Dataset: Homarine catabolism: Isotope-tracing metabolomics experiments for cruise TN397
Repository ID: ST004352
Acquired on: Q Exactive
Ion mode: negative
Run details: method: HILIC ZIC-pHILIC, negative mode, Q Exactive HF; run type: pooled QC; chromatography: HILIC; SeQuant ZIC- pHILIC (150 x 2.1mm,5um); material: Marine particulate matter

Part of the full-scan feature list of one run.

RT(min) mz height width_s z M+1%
1.80 61.043 5.4e4 6 - -
1.80 112.014 5.3e4 47 - -
1.80 178.073 5.0e4 6 - -
1.81 137.023 3.1e5 5 - -
1.81 183.102 1.4e5 10 - -
1.81 179.038 8.9e4 4 - -
1.81 179.034 7.4e4 10 - -
1.83 107.049 6.9e4 13 - -
1.83 128.034 5.9e4 18 - -
1.83 111.044 5.8e4 25 - -
1.83 139.937 5.6e4 12 - -
1.84 180.033 1.0e5 5 - -
1.84 150.030 6.5e4 33 - -
1.84 178.061 4.9e4 7 - -
1.87 93.033 4.4e5 8 - -
1.87 163.039 1.3e5 7 - -
1.87 287.129 7.1e4 13 - -
1.87 157.011 6.2e4 9 - -
1.87 126.030 4.9e4 23 - -
1.89 305.124 1.7e5 7 - -
1.89 138.019 1.6e5 7 - -
1.89 184.062 1.2e5 14 - -
1.89 215.093 7.1e4 14 - -
1.90 121.059 8.3e4 60 - -
1.90 199.073 7.6e4 35 - -
1.90 193.073 5.3e4 39 - -
1.92 98.955 2.8e5 7 - -
1.92 219.052 1.1e5 7 - -
1.92 66.017 5.7e4 22 - -
1.93 131.070 3.5e5 6 - -
1.93 213.043 6.2e4 7 - -
1.93 241.072 5.4e4 15 - -
1.95 137.940 3.1e5 72 - -
1.95 169.051 1.0e5 20 - -
1.95 203.093 7.6e4 36 - -
1.95 187.073 7.0e4 34 - -
1.95 134.054 6.9e4 12 - -
1.95 473.283 6.9e4 15 - -
1.95 113.060 6.8e4 13 - -
1.95 83.043 6.2e4 6 - -
1.98 157.086 1.6e5 23 - -
1.98 245.103 1.5e5 10 - -
1.98 173.118 1.5e5 7 - -
1.98 248.766 9.1e4 15 - -
1.98 211.912 8.3e4 15 - -
1.98 291.109 8.3e4 8 - -
1.98 212.236 6.6e4 5 - -
1.98 105.982 6.2e4 7 - -
1.98 398.210 6.0e4 11 - -
1.98 243.100 5.2e4 6 - -
1.99 143.070 1.3e5 7 - -
1.99 119.035 7.7e4 28 - -
1.99 141.018 7.4e4 5 - -
1.99 227.140 5.7e4 7 - -
1.99 249.178 5.4e4 13 - -
2.01 61.017 4.9e5 12 - -
2.01 63.999 1.1e5 157 - -
2.02 215.118 1.6e5 10 2 39
2.02 249.184 5.0e4 8 - -
2.02 228.069 4.9e4 8 - -
2.05 199.105 8.2e4 17 - -
2.05 431.244 7.4e4 17 - -
2.05 117.091 7.2e4 30 - -
2.05 91.039 7.1e4 18 - -
2.05 115.014 5.1e4 7 - -
2.07 115.039 2.6e5 6 - -
2.07 115.050 6.7e4 12 - -
2.07 83.043 5.6e4 8 - -
2.07 239.106 5.3e4 42 - -
2.07 178.073 4.9e4 18 - -
2.08 211.073 5.8e4 15 - -
2.11 151.039 2.2e5 7 - -
2.11 158.071 8.7e4 34 - -
2.11 136.016 7.8e4 6 - -
2.13 101.060 6.2e5 4 1 12
2.13 193.108 2.0e5 6 - -
2.13 162.902 1.0e5 7 - -
2.13 164.899 8.7e4 8 - -
2.13 105.055 7.9e4 6 - -
2.13 110.071 6.1e4 19 - -
2.13 132.048 6.0e4 4 - -
2.13 129.030 5.9e4 9 - -
2.13 221.154 5.4e4 43 - -
2.13 107.049 5.0e4 14 - -
2.14 235.109 8.3e4 15 - -
2.14 180.015 5.9e4 4 - -
2.14 261.135 5.3e4 4 - -
2.16 109.051 1.1e5 11 - -
2.16 157.011 6.8e4 15 - -
2.16 115.006 6.2e4 28 - -
2.16 139.062 6.2e4 9 - -
2.16 215.009 5.9e4 18 - -
2.17 125.071 6.5e4 44 - -
2.19 283.119 1.3e5 12 - -
2.21 199.061 1.3e5 17 - -
2.22 93.018 2.6e5 5 - -
2.22 156.996 9.8e4 5 - -
2.22 147.030 7.2e4 33 - -
2.22 238.127 6.0e4 16 - -
2.24 74.990 6.2e5 5 - -
2.24 92.020 5.4e5 5 - -
2.24 201.124 2.8e5 7 - -
2.24 91.956 1.2e5 5 - -
2.24 152.985 8.4e4 8 - -
2.24 158.081 7.4e4 8 - -
2.25 93.018 3.6e5 5 - -
2.25 150.001 3.5e5 5 - -
2.25 314.084 1.0e5 5 - -
2.25 225.161 1.0e5 6 - -
2.25 230.105 6.2e4 16 - -
2.25 139.937 5.2e4 23 - -
2.27 208.110 5.4e5 5 2 32
2.27 93.033 4.3e5 32 - -
2.27 61.036 1.5e5 24 - -
2.27 159.102 1.2e5 5 - -
2.27 279.135 8.6e4 4 - -
2.27 189.017 6.3e4 5 - -
2.27 218.068 5.0e4 6 - -
2.28 117.055 3.8e5 4 - -
2.28 76.987 3.7e5 5 - -
2.28 187.108 3.3e5 5 - -
2.28 187.061 2.3e5 11 - -
2.28 111.008 2.0e5 5 - -
2.28 231.135 1.8e5 5 - -
2.28 173.045 1.6e5 8 - -
2.28 99.044 1.6e5 5 - -
2.28 157.086 1.5e5 3 - -
2.28 201.077 1.4e5 15 - -
2.28 245.066 1.3e5 3 - -
2.28 101.023 1.2e5 8 - -
2.28 417.228 1.1e5 5 - -
2.28 113.023 8.9e4 14 - -
2.28 97.028 7.6e4 6 - -
2.28 215.100 6.3e4 5 - -
2.30 357.062 6.2e5 4 1 22
2.30 129.055 5.2e5 5 - -
2.30 207.102 2.2e5 5 - -
2.30 99.008 2.1e5 4 - -
2.30 221.068 2.0e5 4 - -
2.30 217.119 1.8e5 5 - -
2.30 258.146 1.5e5 5 - -
2.30 143.034 1.4e5 6 - -
2.30 119.016 1.3e5 3 - -
2.30 187.097 8.8e4 11 - -
2.30 112.039 6.5e4 15 - -
2.30 127.039 6.4e4 22 - -
2.30 211.097 6.2e4 9 - -
2.30 125.023 5.6e4 10 - -
2.30 191.057 5.2e4 28 - -
2.30 227.104 5.2e4 5 - -
2.31 289.093 2.6e5 5 - -
2.33 99.055 5.7e4 32 - -
2.34 169.097 2.1e5 54 - -
2.34 122.054 5.2e4 7 - -
2.36 137.035 1.9e5 12 - -
2.36 93.045 1.1e5 15 - -
2.36 179.057 1.1e5 5 - -
2.36 90.970 1.0e5 3 - -
2.36 74.993 7.4e4 13 - -
2.36 176.082 5.7e4 14 - -
2.36 176.057 5.3e4 17 - -
2.37 134.046 6.3e4 24 - -
2.39 82.960 7.5e4 110 - -
2.40 115.006 5.1e4 23 - -
2.43 117.020 1.0e5 6 - -
2.43 150.030 7.0e4 40 - -
2.43 228.070 5.1e4 19 - -
2.46 154.998 6.2e4 12 - -
2.48 122.024 3.7e5 12 - -
2.48 61.027 1.2e5 32 - -
2.55 178.061 6.8e4 9 - -
2.55 100.003 5.9e4 39 - -
2.57 117.019 1.3e5 5 - -
2.57 213.089 8.6e4 6 - -
2.57 155.035 7.3e4 12 - -
2.57 211.912 5.3e4 4 - -
2.57 126.030 5.2e4 21 - -
2.57 96.044 4.9e4 23 - -
2.58 61.017 6.1e5 9 - -
2.58 248.766 6.9e4 6 - -
2.62 91.039 6.1e4 64 - -
2.63 119.060 1.8e5 26 - -
2.63 137.071 7.8e4 11 - -
2.65 122.035 5.3e5 19 - -
2.65 93.008 3.9e5 20 - -
2.65 146.071 3.0e5 23 - -
2.65 149.046 2.1e5 24 - -
2.65 213.089 1.1e5 5 - -
2.65 117.020 1.1e5 12 - -
2.65 139.062 6.9e4 12 - -
2.65 193.073 6.5e4 11 - -
2.65 164.065 5.9e4 12 - -
2.65 119.048 5.4e4 17 - -
2.65 229.084 5.2e4 16 - -
2.65 337.906 5.1e4 15 - -
2.65 112.014 5.0e4 17 - -
2.66 114.935 2.4e5 10 - -
2.66 214.080 9.9e4 29 - -
2.66 116.933 9.3e4 12 - -
2.66 203.093 8.1e4 8 - -
2.66 61.004 6.7e4 4 - -
2.66 179.057 5.5e4 16 - -
2.68 101.034 6.7e4 31 - -
2.69 61.017 2.3e5 5 - -
2.69 61.036 1.1e5 55 - -
2.72 174.078 1.9e5 13 - -
2.72 213.089 9.3e4 6 - -
2.72 243.100 8.2e4 12 - -
2.72 180.077 6.4e4 11 - -
2.72 170.047 4.9e4 5 - -
2.75 199.073 8.4e4 22 - -
2.75 131.043 5.8e4 5 - -
2.77 154.061 5.1e4 27 - -
2.77 108.044 5.0e4 14 - -
2.78 61.004 7.9e4 20 - -
2.78 201.089 7.0e4 23 - -
2.78 134.054 5.7e4 15 - -
2.78 148.070 5.7e4 8 - -
2.80 218.104 5.0e4 19 - -
2.81 115.039 2.0e5 20 - -
2.81 101.060 1.8e5 28 - -
2.81 66.017 6.1e4 25 - -
2.81 93.019 6.0e4 26 - -
2.83 61.017 5.8e5 5 - -
2.83 196.910 5.0e4 18 - -
2.83 117.054 4.9e4 16 - -
2.84 115.002 5.0e4 11 - -
2.86 68.024 7.4e4 57 - -
2.87 126.030 6.5e4 5 - -
2.87 227.202 5.6e4 15 - -
2.89 137.940 3.1e5 62 - -
2.89 133.991 1.1e5 14 - -
2.89 336.327 7.3e4 80 - -
2.89 117.019 6.6e4 8 - -
2.89 113.023 4.9e4 5 - -
2.90 87.044 3.5e5 24 - -
2.90 104.024 2.0e5 11 - -
2.90 158.046 1.5e5 17 - -
2.90 147.030 1.0e5 6 - -
2.90 80.024 8.6e4 22 - -
2.90 159.030 5.6e4 25 - -
2.90 473.282 5.5e4 5 - -
2.90 61.222 5.1e4 8 - -
2.94 96.019 5.3e4 15 - -
2.95 61.001 3.9e5 17 - -
2.95 61.005 1.0e5 10 - -
2.95 115.014 5.1e4 10 - -
2.97 61.027 9.3e4 14 - -
2.98 169.051 9.1e4 13 - -
2.98 189.089 6.5e4 15 - -
2.98 143.035 6.0e4 17 - -
3.00 61.037 8.5e4 30 - -
3.00 170.996 8.1e4 108 - -
3.03 122.035 4.4e5 14 - -
3.03 89.013 2.5e5 14 - -
3.03 187.062 1.4e5 5 - -
3.03 117.019 1.1e5 6 - -
3.03 156.056 1.0e5 5 - -
3.03 243.100 7.9e4 15 - -
3.03 176.082 7.2e4 14 - -
3.03 187.073 7.2e4 29 - -
3.03 137.071 5.1e4 16 - -
3.03 158.054 5.1e4 11 - -
3.03 151.050 5.0e4 37 - -
3.03 218.105 4.9e4 7 - -
3.03 193.073 4.9e4 10 - -
3.04 200.094 1.3e5 15 - -
3.06 199.170 6.7e4 50 - -
3.06 97.003 6.0e4 8 - -
3.09 136.990 5.8e4 7 - -
3.09 96.984 4.9e4 8 - -
3.10 125.035 5.1e5 21 - -
3.10 99.055 7.0e4 62 - -
3.10 96.044 6.5e4 12 - -
3.12 118.040 6.2e5 11 - -
3.12 122.035 5.5e5 5 - -
3.12 87.044 4.8e5 139 - -
3.12 161.046 1.9e5 5 - -
3.12 202.073 1.5e5 5 - -
3.12 213.089 1.1e5 7 - -
3.12 188.057 1.0e5 35 - -
3.12 196.062 9.8e4 3 - -
3.12 110.071 8.4e4 47 - -
3.12 149.082 8.2e4 37 - -
3.12 148.070 7.1e4 11 - -
3.12 154.061 6.6e4 27 - -
3.12 178.073 6.3e4 32 - -
3.12 230.105 6.2e4 51 - -
3.12 116.034 5.8e4 7 - -
3.12 137.054 5.4e4 7 - -
3.15 241.084 6.0e4 44 - -
3.18 61.001 4.3e5 7 - -
3.18 248.766 9.2e4 11 - -
3.18 105.982 6.1e4 7 - -
3.18 211.912 6.0e4 7 - -
3.21 61.027 1.1e5 20 - -
3.21 68.024 7.1e4 14 - -
3.21 115.003 5.3e4 8 - -
3.23 170.046 6.2e4 11 - -
3.23 79.956 5.2e4 16 - -
3.23 61.010 5.1e4 5 - -
3.24 235.121 1.1e5 18 - -
3.26 293.176 6.6e4 15 - -
3.29 213.089 1.5e5 13 - -
3.29 78.918 7.2e4 22 - -
3.29 159.030 7.1e4 12 - -
3.29 192.913 6.8e4 9 - -
3.32 95.060 1.4e5 10 - -
3.32 93.028 8.0e4 22 - -
3.32 112.039 7.9e4 15 - -
3.32 160.972 6.7e4 14 - -
3.32 221.154 6.0e4 34 - -
3.32 227.105 5.3e4 13 - -
3.34 122.035 4.6e5 13 - -
3.34 138.066 3.7e5 7 - -
3.34 61.115 2.5e5 22 - -
3.34 183.067 1.0e5 18 - -
3.34 115.050 7.1e4 24 - -
3.34 205.072 5.6e4 14 - -
3.34 137.054 5.5e4 15 - -
3.34 164.065 5.0e4 9 - -
3.35 111.055 6.2e5 49 - -
3.35 110.975 2.5e5 12 - -
3.35 249.970 2.2e5 242 - -
3.35 228.089 1.0e5 11 - -
3.35 146.046 1.0e5 28 - -
3.35 146.054 8.5e4 57 - -
3.35 211.073 7.3e4 23 - -
3.35 149.054 7.1e4 5 - -
3.35 176.093 6.1e4 5 - -
3.35 193.073 6.0e4 12 - -
3.35 172.070 5.5e4 5 - -
3.35 178.062 5.1e4 7 - -
3.37 61.043 6.2e4 5 - -
3.37 215.009 5.2e4 5 - -
3.38 117.020 9.9e4 14 - -
3.41 112.050 1.4e5 6 - -
3.41 126.030 6.7e4 13 - -
3.41 137.071 5.7e4 9 - -
3.43 100.003 7.5e4 11 - -
3.45 166.061 1.3e5 10 - -
3.45 61.027 9.7e4 17 - -
3.45 85.003 5.4e4 9 - -
3.46 122.024 3.9e5 18 - -
3.46 82.953 3.7e5 11 - -
3.46 237.089 5.6e4 8 - -
3.48 84.950 1.6e5 10 - -
3.48 99.008 5.3e4 7 - -
3.51 139.937 6.1e4 108 - -
3.52 178.026 1.0e5 4 - -
3.55 61.017 5.3e5 4 - -
3.57 111.008 6.2e4 21 - -
3.57 134.054 6.0e4 27 - -
3.57 217.119 5.7e4 5 - -
3.58 214.081 1.0e5 23 - -
3.60 103.039 2.6e5 20 - -
3.60 117.020 9.6e4 9 - -
3.60 137.071 6.5e4 10 - -
3.60 160.070 5.4e4 11 - -
3.60 103.029 5.2e4 5 - -
3.61 134.071 2.5e5 12 - -
3.61 198.078 2.0e5 48 - -
3.61 158.071 1.2e5 10 - -
3.61 213.089 1.1e5 15 - -
3.61 188.093 1.1e5 8 - -
3.61 155.001 8.1e4 18 - -
3.61 66.017 6.1e4 14 - -
3.61 199.098 5.3e4 8 - -
3.61 193.073 5.3e4 18 - -
3.61 114.055 5.0e4 22 - -
3.63 116.024 2.5e5 26 - -
3.63 61.036 1.1e5 23 - -
3.63 218.104 8.9e4 38 - -
3.63 239.106 8.5e4 99 - -
3.63 96.044 7.3e4 25 - -
3.63 147.030 6.4e4 5 - -
3.63 182.047 6.3e4 8 - -
3.63 176.093 5.5e4 8 - -
3.63 112.014 5.1e4 30 - -
3.64 176.057 5.5e4 28 - -
3.64 199.062 5.2e4 6 - -
3.66 87.008 2.6e5 37 - -
3.66 239.113 5.0e4 36 - -
3.67 61.002 1.7e5 5 - -
3.67 171.138 7.1e4 84 - -
3.67 164.071 6.0e4 24 - -
3.67 157.011 6.0e4 4 - -
3.67 126.030 5.4e4 35 - -
3.75 119.060 1.9e5 22 - -
3.75 203.093 8.7e4 23 - -
3.75 131.043 6.1e4 26 - -
3.75 237.089 5.7e4 33 - -
3.75 215.105 5.7e4 17 - -
3.77 76.969 3.9e5 65 - -
3.77 112.039 8.1e4 48 - -
3.77 111.008 6.1e4 16 - -
3.77 311.169 5.3e4 13 - -
3.78 115.039 3.3e5 30 - -
3.78 139.006 6.0e4 20 - -
3.80 230.105 6.3e4 22 - -
